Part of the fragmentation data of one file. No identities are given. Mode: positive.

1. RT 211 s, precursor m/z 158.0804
103.0488|31
103.0536|35
115.0548|100
115.0565|58
130.0671|54
131.0729|31
142.0662|48
143.0738|47
143.0757|23
158.0840|46

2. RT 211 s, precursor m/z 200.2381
116.1439|77
119.9988|5
200.2363|35
200.2385|100
200.2407|70

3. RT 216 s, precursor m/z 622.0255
125.9922|13
164.9624|11
183.9556|10
410.3679|12
533.7206|10
541.9848|11
587.7548|14
622.0231|60
622.0270|100
622.0309|80

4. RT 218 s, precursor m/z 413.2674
96.9637|23
116.9663|27
118.9451|28
145.0121|27
175.9976|28
302.1487|22
348.1831|23
371.1913|18
413.2701|100
413.2733|38

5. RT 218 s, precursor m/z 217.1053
98.9909|11
103.0569|7
116.9338|6
135.9295|8
138.9362|8
176.9864|7
217.1069|100
217.1093|63

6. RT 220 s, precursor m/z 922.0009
641.6171|13
641.8613|16
782.5941|15
793.7073|15
828.3218|14
850.6145|14
921.9968|15
922.0016|100
922.0064|96
922.0112|96

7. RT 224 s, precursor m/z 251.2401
97.0679|39
109.0649|29
251.2367|46
251.2392|85
251.2417|100

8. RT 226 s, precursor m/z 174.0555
101.0406|31
115.0548|53
117.0603|64
119.0503|20
129.0364|42
129.0670|34
133.9324|23
146.0626|33
146.0759|10
174.0554|100

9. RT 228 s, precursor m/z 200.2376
115.1260|17
116.1405|7
116.1422|11
116.1456|13
200.2363|40
200.2385|22
200.2407|100

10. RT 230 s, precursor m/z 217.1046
96.9963|21
111.9704|20
113.0617|21
116.9321|27
135.9259|19
156.9753|21
174.9551|21
174.9760|21
192.9513|21
217.1069|100

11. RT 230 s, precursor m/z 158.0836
103.0569|62
115.0548|55
115.0565|100
116.0639|46
117.0586|39
118.0678|38
130.0635|33
130.0671|84
158.0820|31
158.0860|88

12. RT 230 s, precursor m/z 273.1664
111.0526|43
114.9176|52
188.9118|38
191.9407|24
191.9735|7
236.9944|25
273.1664|55
273.1690|100

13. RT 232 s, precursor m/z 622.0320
123.0175|17
123.9975|23
484.7759|16
515.7556|24
565.7029|16
622.0231|62
622.0270|38
622.0309|100
622.0349|73
622.0388|44

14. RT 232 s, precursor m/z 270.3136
269.2523|17
270.3139|39
270.3165|100
270.3191|87
270.3217|54

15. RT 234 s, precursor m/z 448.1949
108.0588|31
348.1094|48
348.1153|100
349.1126|31
349.1185|74
349.1215|39
380.1378|62
388.1782|53
388.1813|35
417.1825|43

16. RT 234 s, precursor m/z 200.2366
200.2385|53
200.2407|100

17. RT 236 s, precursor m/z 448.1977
133.0523|46
163.0620|59
348.1094|100
348.1124|85
348.1183|43
349.1215|75
388.1782|60
388.1813|47
417.1793|55
417.1890|63

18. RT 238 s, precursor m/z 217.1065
97.9934|20
111.1176|23
116.9304|26
116.9817|19
156.9634|20
167.9861|19
173.0831|21
217.1046|52
217.1069|100
217.1093|40

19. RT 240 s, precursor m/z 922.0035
632.7019|3
712.5994|7
759.3656|4
795.5739|6
816.4667|6
830.5837|2
842.3479|5
922.0160|100

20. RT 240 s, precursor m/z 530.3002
127.0854|28
127.0872|100
127.0890|31
127.0908|29
229.1563|49
229.1587|44
530.2944|37
530.2980|64
530.3016|43
530.3053|39

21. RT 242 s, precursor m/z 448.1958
130.0653|30
348.1065|25
348.1094|100
348.1153|79
349.1215|49
388.1782|59
388.1813|56
388.1876|29
416.1761|27
417.1793|60

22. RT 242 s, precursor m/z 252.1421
98.9877|25
104.1071|100
104.1103|39
104.1168|25
121.0658|34
163.1084|33
175.1161|30
193.0523|27
194.9143|26
252.1443|79

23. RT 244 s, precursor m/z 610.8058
102.0582|24
102.0662|24
116.0724|34
117.0774|24
375.1598|25
601.2557|24
610.7983|53
610.8062|100
610.8101|83
610.8140|62

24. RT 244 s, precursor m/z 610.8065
116.0724|58
554.2788|25
562.2391|27
568.7365|28
610.8062|100

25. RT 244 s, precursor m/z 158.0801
103.0569|34
103.0585|29
115.0531|30
115.0548|100
115.0565|59
115.0582|48
130.0653|30
130.0671|51
142.0662|29
158.0840|30

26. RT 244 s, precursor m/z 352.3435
99.0648|100
153.1636|31
157.1436|27
311.3120|67
311.3148|28
311.3204|46
312.3166|32
312.3194|45
313.3088|27
329.3234|59

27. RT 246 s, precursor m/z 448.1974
316.0897|52
348.1124|100
348.1153|76
349.1185|55
349.1215|49
380.1378|56
388.1782|54
416.1761|53
417.1825|54
417.1858|77

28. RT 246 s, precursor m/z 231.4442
116.9321|52
135.0466|25
148.9414|100
148.9453|27
157.9470|28
166.9533|38
181.8974|33
194.9121|55
204.9099|33
208.8923|32

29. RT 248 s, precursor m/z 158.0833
103.0504|27
104.0603|30
113.0381|33
114.0468|46
115.0565|100
115.0582|29
130.0653|34
130.0797|32
139.0555|31
158.0860|49

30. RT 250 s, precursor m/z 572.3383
126.0578|28
141.1391|20
243.1547|22
279.1749|18
398.0854|19
437.1268|22
463.1888|29
473.2830|52
572.3374|33
572.3449|100

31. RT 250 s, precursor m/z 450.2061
108.0572|72
348.1124|100
349.1126|67
349.1215|71
350.1202|91
388.1751|39
389.1845|61
417.1793|49
418.1870|40
419.1602|45

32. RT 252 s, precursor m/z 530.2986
101.0597|37
120.0854|38
127.0819|34
229.1539|33
229.1563|85
229.1587|81
378.1715|40
530.2944|55
530.3016|50
530.3053|100

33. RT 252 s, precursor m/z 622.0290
225.9977|9
494.7287|8
515.6982|8
515.7520|9
538.6091|9
565.6954|12
622.0231|43
622.0270|81
622.0309|100
622.0349|31

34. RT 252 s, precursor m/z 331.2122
98.9877|8
194.9364|9
225.0721|10
242.9971|14
248.9226|11
273.0358|8
331.2073|35
331.2102|44
331.2130|70
331.2159|100

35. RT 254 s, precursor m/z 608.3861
131.0747|27
133.0888|75
468.6567|25
533.0417|23
591.3577|47
591.3654|37
592.0150|30
606.4125|27
608.3832|100
608.3910|69

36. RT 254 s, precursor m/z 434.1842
304.0884|87
306.1061|47
335.1012|56
348.1094|64
348.1153|51
349.1156|47
365.1121|45
366.1273|50
434.1781|54
434.1847|100

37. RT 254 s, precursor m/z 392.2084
110.0722|24
122.0711|17
122.0746|17
130.0671|26
131.0729|10
195.0886|14
198.1287|15
324.1476|100
325.1526|16
392.2112|82

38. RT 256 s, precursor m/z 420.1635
289.0754|42
318.0764|34
334.0923|30
334.0952|39
335.1041|100
335.1069|51
351.0996|59
351.1026|49
403.1682|46
420.1670|80

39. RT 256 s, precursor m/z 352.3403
98.1076|44
99.0632|60
99.0648|63
100.1214|37
143.1267|90
212.1872|36
311.3120|36
311.3148|100
312.3250|38
329.3262|79

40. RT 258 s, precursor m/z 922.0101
229.9225|5
706.5671|3
805.7195|5
809.5053|3
818.4954|6
823.5850|5
869.6625|5
875.3853|7
921.9968|21
922.0112|100

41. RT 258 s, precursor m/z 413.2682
115.9584|34
115.9618|26
131.9318|37
175.9934|36
241.0868|32
397.2282|25
413.2637|50
413.2669|100
413.2701|34
413.2733|24

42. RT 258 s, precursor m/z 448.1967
348.1094|53
348.1124|61
348.1153|33
349.1126|36
349.1156|31
349.1185|100
388.1782|33
416.1729|25
417.1761|30
417.1825|50

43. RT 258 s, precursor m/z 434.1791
304.0856|58
305.1033|49
305.1061|58
348.1094|83
348.1153|57
349.1185|54
365.1090|62
365.1151|100
366.1213|58
434.1847|86

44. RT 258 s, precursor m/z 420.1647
289.0727|61
289.0754|100
334.0923|53
334.0952|30
335.0954|37
335.1012|37
351.0907|30
351.0966|30
420.1670|83
420.1702|48

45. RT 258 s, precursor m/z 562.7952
99.0522|38
263.1419|100
263.1445|67
380.9917|34
417.7379|40
488.7575|28
489.2572|32
553.2896|35
560.2737|29
561.2690|39

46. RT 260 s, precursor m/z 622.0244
105.0023|3
377.7076|3
488.7190|9
510.5614|10
534.7543|7
537.6964|6
540.7861|3
622.0231|60
622.0270|42
622.0309|100

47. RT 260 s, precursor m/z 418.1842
289.0754|100
334.0923|69
334.0952|47
334.1010|49
335.0983|69
335.1012|64
350.1261|50
351.0996|53
351.1026|46
351.1055|49

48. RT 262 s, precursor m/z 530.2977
127.0872|77
127.0890|79
127.0908|85
229.1563|56
229.1587|49
229.1611|46
530.2907|71
530.2980|100
530.3016|91
530.3053|52

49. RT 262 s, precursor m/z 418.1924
119.0244|26
199.0640|18
289.0754|22
333.1024|100
334.0952|29
334.1039|25
335.1012|24
349.1185|31
350.1291|59
351.0996|25

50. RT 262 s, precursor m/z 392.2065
110.0722|57
122.0729|12
122.0764|10
130.0671|45
131.0693|11
159.0890|13
199.1376|10
324.1476|100
325.1498|15
392.2112|40

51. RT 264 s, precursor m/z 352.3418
115.1023|38
127.0979|64
143.1286|36
172.1634|44
211.1848|36
242.2316|37
311.3120|49
311.3148|58
329.3262|100
330.3279|41

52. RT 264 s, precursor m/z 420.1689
106.0412|26
108.0555|29
289.0754|67
334.0981|66
334.1039|78
335.1012|53
350.1231|39
351.0966|72
351.1263|27
420.1702|100

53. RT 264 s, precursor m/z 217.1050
95.0868|18
96.9963|15
100.9136|15
134.9456|10
155.0764|26
156.9614|21
156.9634|15
157.0961|7
217.1046|73
217.1069|100

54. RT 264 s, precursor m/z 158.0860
115.0548|26
115.0565|53
116.0486|14
130.0653|23
130.0671|21
131.0729|17
140.0524|21
158.0820|14
158.0860|100
158.0880|46

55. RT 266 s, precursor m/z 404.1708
236.0854|23
319.0833|80
319.0861|85
319.0889|84
320.0862|24
335.1041|48
335.1098|36
336.1086|62
336.1115|100
336.1144|49

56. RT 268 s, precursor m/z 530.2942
127.0890|100
155.0823|25
229.1539|56
229.1587|38
230.1598|40
284.1448|16
376.2349|18
401.2192|16
530.2944|78
530.3016|69

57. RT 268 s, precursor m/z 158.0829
103.0552|32
114.0502|28
114.0789|10
115.0531|32
115.0565|100
116.0537|50
130.0545|26
130.0689|37
140.0505|27
142.0681|29

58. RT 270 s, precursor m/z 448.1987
107.0493|41
348.1065|42
348.1094|95
348.1153|48
349.1185|100
380.1378|55
388.1782|88
388.1813|41
389.1845|90
417.1825|45

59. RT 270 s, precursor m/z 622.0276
464.6592|12
497.7491|7
517.7385|11
538.7228|13
543.7632|13
622.0270|100

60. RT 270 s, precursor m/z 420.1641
119.0262|47
289.0754|55
333.0966|35
333.1024|47
334.0952|74
334.1039|66
335.1041|54
350.1291|56
351.1292|100
420.1702|51

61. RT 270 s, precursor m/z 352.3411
99.0616|29
111.1176|35
129.1118|31
130.1121|44
171.1592|42
213.2059|30
281.2726|35
311.3148|61
329.3291|100
330.3336|58

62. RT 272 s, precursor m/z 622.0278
168.0045|8
342.8050|5
523.7390|4
540.0184|3
542.7429|6
563.7277|4
569.5922|7
622.0270|31
622.0309|100
622.0349|44

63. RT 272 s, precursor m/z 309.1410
98.9861|62
101.0613|61
117.0603|48
130.0310|77
132.8883|56
197.0513|63
204.1122|57
245.0732|73
249.1246|93
309.1411|100

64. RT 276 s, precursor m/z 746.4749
106.0754|22
126.0543|27
229.1587|17
308.2054|17
421.2820|11
633.4057|14
635.4157|10
746.4744|23
746.4787|28
746.4830|100

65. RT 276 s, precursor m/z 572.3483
120.0836|19
169.1371|38
197.1312|21
441.2598|22
473.2830|25
572.3411|100
572.3449|84
572.3487|43
572.3525|27
572.3563|37

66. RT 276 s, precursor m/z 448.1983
106.0412|40
348.1124|100
348.1153|73
349.1156|52
349.1185|75
380.1408|45
388.1813|59
417.1729|48
417.1825|66
417.1858|45

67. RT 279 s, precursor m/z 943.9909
811.5253|17
827.4761|20
832.3837|5
900.3267|15
901.2990|10
928.6112|15
943.9879|50
943.9927|36
943.9976|26
944.0024|100

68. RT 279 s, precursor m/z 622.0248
186.9642|18
204.9755|13
290.9295|11
537.7623|13
552.6951|15
614.7257|11
622.0191|24
622.0231|23
622.0270|70
622.0309|100

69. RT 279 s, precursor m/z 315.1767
102.0934|22
158.9296|29
214.9191|24
232.9106|30
242.9330|22
246.9569|36
283.1335|27
315.1745|23
315.1773|41
315.1801|100

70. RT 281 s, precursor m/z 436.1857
107.0493|2
108.0555|3
163.0640|2
334.0981|5
335.1012|16
336.1086|8
403.1651|12
404.1684|100
405.1729|12
436.1890|5

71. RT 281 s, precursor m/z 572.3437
98.0638|16
169.1371|32
197.1334|20
245.1325|23
470.0089|16
473.2727|30
572.3374|31
572.3411|35
572.3449|100
572.3487|37

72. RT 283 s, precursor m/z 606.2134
108.0555|25
200.1334|48
333.0879|25
377.0783|27
502.2579|19
576.1924|36
606.2063|89
606.2102|32
606.2141|100
606.2180|59

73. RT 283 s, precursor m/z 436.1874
261.0799|11
334.0952|30
334.0981|11
335.1012|20
403.1651|89
403.1682|72
404.1684|100
404.1715|71
405.1729|14
434.1847|28

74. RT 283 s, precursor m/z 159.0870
103.0536|34
103.0552|27
114.0485|27
115.0548|64
115.0565|100
115.0582|26
130.0653|35
132.0844|27
141.0584|61
142.0662|34

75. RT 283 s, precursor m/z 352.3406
99.1198|35
101.0803|32
127.0961|43
183.1570|31
311.3148|100
311.3204|69
329.3176|69
329.3234|34
330.3307|41
352.3443|41

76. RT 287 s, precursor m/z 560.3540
222.1490|46
293.1602|100
369.2119|57
384.1506|56
403.1556|41
411.2711|57
439.2869|45
459.0117|47
500.9590|46
543.3432|43

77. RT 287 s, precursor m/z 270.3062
95.0884|100
186.2238|43

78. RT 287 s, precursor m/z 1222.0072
558.5731|12
1044.3105|28
1128.3441|12
1222.0015|100
1222.0236|40

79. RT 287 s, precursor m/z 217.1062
118.9641|14
156.9634|13
192.9908|12
217.1046|42
217.1069|91
217.1093|100

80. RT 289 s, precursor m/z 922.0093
629.8234|3
778.6866|2
881.3239|2
886.4025|5
922.0016|16
922.0064|42
922.0112|100
922.0160|39
922.0208|26

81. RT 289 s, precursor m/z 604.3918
115.0803|12
177.1147|16
233.1421|11
251.1440|11
253.1641|12
362.1228|16
587.3679|14
604.3907|29
604.3945|100
604.3984|14

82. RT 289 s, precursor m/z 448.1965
348.1094|8
348.1124|11
349.1185|10
416.1729|4
417.1793|18
417.1825|100
418.1837|12
418.1870|13
448.1981|18
448.2014|14

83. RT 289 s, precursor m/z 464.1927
108.0555|40
163.0640|47
163.0661|51
197.0735|35
432.1620|30
432.1652|98
432.1685|100
432.1718|33
464.1927|32
464.1961|59

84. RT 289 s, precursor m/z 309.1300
97.9934|20
117.0945|19
173.9991|18
224.0207|19
227.1775|25
228.0286|18
248.8080|41
274.9610|25
309.1299|53
309.1327|100

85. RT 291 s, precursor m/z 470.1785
439.1511|25
439.1544|31
439.1577|30
439.1611|100
439.1644|45
439.1677|25
439.1710|29
440.1684|50
440.1783|27
470.1837|26

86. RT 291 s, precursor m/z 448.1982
348.1094|6
348.1124|9
349.1185|7
417.1793|30
417.1825|100
417.2084|5
418.1837|14
418.1870|24
448.1981|9
448.2014|40

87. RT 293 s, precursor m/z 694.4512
117.0928|36
133.0888|47
134.0897|35
455.3153|57
470.1871|36
663.1742|38
692.4407|72
692.4531|37
694.4548|100
694.4589|52

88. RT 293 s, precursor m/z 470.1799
129.0293|12
370.0930|30
370.1204|16
372.1083|11
408.1461|14
439.1081|11
439.1577|41
439.1644|100
440.1684|25
440.1750|16

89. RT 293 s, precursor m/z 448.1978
348.1124|13
349.1185|8
417.1793|17
417.1825|100
417.1858|22
417.2051|7
418.1837|20
418.1870|14
448.1981|14
448.2014|36

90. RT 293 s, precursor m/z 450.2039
108.0572|3
119.0262|3
348.1094|6
349.1185|13
350.1231|10
387.1670|3
417.1793|11
418.1837|100
419.1893|22
450.2076|5

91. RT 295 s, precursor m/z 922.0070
637.4968|6
801.5667|10
827.3897|3
843.3664|9
922.0064|70
922.0112|28
922.0160|100

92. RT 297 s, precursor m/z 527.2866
120.0836|100
121.0849|11
137.0835|14
220.1632|10
247.1457|15
281.1428|11
281.1481|22
346.2191|23
347.2196|16
527.2892|36

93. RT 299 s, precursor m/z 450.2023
107.0493|2
108.0572|4
348.1124|6
349.1156|11
350.1231|5
387.1701|5
417.1825|13
418.1870|100
419.1893|16
450.2043|5

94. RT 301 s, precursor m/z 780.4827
120.0819|26
133.0870|75
147.1034|40
161.0764|33
175.0994|35
211.1480|25
245.1276|32
780.4736|100
780.4780|41
780.4868|42

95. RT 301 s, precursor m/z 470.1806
113.9793|16
356.0798|13
370.0900|18
370.0961|16
371.0969|26
439.1644|100
440.1651|27
441.1768|36
449.1822|13
470.1871|31

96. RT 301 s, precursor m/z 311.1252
123.0806|74
130.8902|91
172.0618|89
188.8271|80
225.0816|74
226.0666|77
229.1228|70
229.8913|81
311.1253|100
311.1281|94

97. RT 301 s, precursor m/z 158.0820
103.0569|30
114.0502|30
115.0531|52
115.0548|53
115.0565|37
130.0689|49
142.0643|34
143.0776|44
158.0840|100
158.0860|74

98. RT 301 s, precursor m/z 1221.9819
728.5106|9
747.9647|3
1138.3564|20
1221.9794|20
1221.9960|100

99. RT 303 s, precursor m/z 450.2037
348.1124|7
349.1156|15
349.1185|11
350.1231|6
417.1793|12
418.1837|46
418.1870|100
418.1902|29
419.1893|22
419.1926|8

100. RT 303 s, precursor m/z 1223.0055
1025.2531|25
1026.2500|8
1108.4208|28
1220.7257|49
1223.0016|100

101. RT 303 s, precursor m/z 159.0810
104.0603|51
114.0485|79
115.0548|71
115.0565|100
115.0582|57
115.0633|52
116.0605|58
130.0653|67
130.0707|52
143.0776|54

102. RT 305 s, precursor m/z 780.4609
133.0870|25
167.1065|18
173.1206|20
211.1480|23
217.1326|25
541.3228|20
780.4515|48
780.4559|23
780.4648|70
780.4692|100

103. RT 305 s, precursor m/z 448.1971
348.1094|7
348.1124|16
349.1185|9
417.1825|100
417.1858|55
417.2051|7
418.1837|19
418.1870|26
448.1981|16
448.2014|40

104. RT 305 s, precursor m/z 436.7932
133.0870|100
154.1058|52
155.1040|50
162.9268|49
177.1105|43
213.1459|43
221.1421|49
286.1890|51
294.7886|50
429.2890|45

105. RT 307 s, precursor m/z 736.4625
101.0645|24
103.0392|32
133.0870|21
133.0888|24
147.0765|20
191.0944|42
250.1383|20
721.4559|21
736.4655|100
736.4698|82

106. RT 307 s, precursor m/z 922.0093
670.5032|11
817.4785|9
821.3235|9
853.3636|15
917.4488|8
922.0016|34
922.0064|100
922.0112|30
922.0160|85
922.0208|79

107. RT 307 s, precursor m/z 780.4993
103.0777|37
131.0729|32
131.1091|36
211.1457|33
368.2379|29
780.4913|100
780.4957|30
780.5001|71
780.5045|31
780.5089|65

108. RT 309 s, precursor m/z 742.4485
98.0623|12
127.0872|31
155.0843|28
183.1549|41
211.1480|22
441.3030|11
441.3129|24
512.3054|12
625.3539|11
742.4515|100

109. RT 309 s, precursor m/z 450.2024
348.1094|3
349.1126|15
350.1202|6
350.1261|5
351.1322|3
417.1793|7
417.1858|7
418.1870|100
419.1893|12
450.2043|4

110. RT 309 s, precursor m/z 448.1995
95.0637|15
187.0830|16
190.0712|15
204.1009|18
417.1793|65
417.1825|47
417.1858|100
417.1890|16
448.1948|18
448.2048|29

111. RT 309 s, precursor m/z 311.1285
167.1086|15
186.8281|25
186.8302|17
186.8324|17
211.8513|14
213.1228|15
224.0586|15
234.8705|15
311.1281|35
311.1308|100

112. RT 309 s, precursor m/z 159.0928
103.0552|35
115.0548|66
115.0650|21
117.0586|23
130.0653|45
141.0603|31
143.0776|23
157.0783|22
159.0890|29
159.0930|100

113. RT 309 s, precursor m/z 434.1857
162.0325|39
181.0927|32
261.1258|32
334.0981|47
335.0954|39
403.1651|100
403.1682|43
417.1793|36
417.1825|34
434.1880|38

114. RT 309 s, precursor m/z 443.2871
98.9767|30
133.0888|58
151.0995|32
177.1168|32
206.1378|49
214.9214|42
221.1397|37
228.1479|100
249.1321|38
301.6929|35

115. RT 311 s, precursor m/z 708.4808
103.0761|25
133.0851|26
133.0888|48
133.0906|26
177.1168|30
211.1457|27
337.2220|29
706.4622|23
706.4664|24
708.4755|100

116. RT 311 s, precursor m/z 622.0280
131.9609|7
270.0023|10
386.7163|8
542.7208|7
556.7333|7
590.3436|8
622.0231|43
622.0270|58
622.0309|100
622.0349|41

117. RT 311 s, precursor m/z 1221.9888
937.4301|9
1003.4354|11
1152.3363|6
1221.9849|78
1221.9960|100

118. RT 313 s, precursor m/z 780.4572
101.0597|100
103.0360|54
161.0824|93
229.1587|71
245.1301|49
247.1382|42
326.2107|48
485.2109|45
684.1407|66
780.4648|57

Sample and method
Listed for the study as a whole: Penicillium atramentosum, Vibrio cholerae O1 biovar El Tor
MS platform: timsTOF fleX
Preparation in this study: LC-TIMS-MS/MS and MALDI-TIMS-qTOF imaging on a timsTOF fleX; samples at 1 mg/mL in methanol.
Sample: method: timsTOF fleX
Dataset: TIMSCONVERT Raw Data LC-TIMS-MS/MS MALDI-TIMS-qTOF-DD MAALDI-TIMS-qTOF-IMS
Accession: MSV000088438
